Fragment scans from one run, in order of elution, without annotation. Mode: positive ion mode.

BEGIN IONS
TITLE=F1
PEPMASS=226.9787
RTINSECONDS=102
176.969 561
158.965 999
END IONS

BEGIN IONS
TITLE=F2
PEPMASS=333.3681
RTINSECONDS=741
299.352 28
176.969 18
168.043 40
166.059 107
165.056 999
151.035 43
150.032 400
END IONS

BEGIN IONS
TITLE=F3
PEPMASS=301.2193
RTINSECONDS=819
292.258 271
279.161 793
205.087 999
176.970 231
END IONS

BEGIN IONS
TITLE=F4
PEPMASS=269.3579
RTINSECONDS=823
248.232 999
176.970 168
149.024 213
END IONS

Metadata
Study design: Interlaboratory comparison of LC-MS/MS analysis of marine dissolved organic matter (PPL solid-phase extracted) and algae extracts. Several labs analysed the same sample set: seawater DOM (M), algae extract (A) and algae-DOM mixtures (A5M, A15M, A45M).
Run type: blank
Method: laboratory 23
Data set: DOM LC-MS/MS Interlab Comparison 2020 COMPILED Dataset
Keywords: Dissolved Organic Matter, interlab comparison
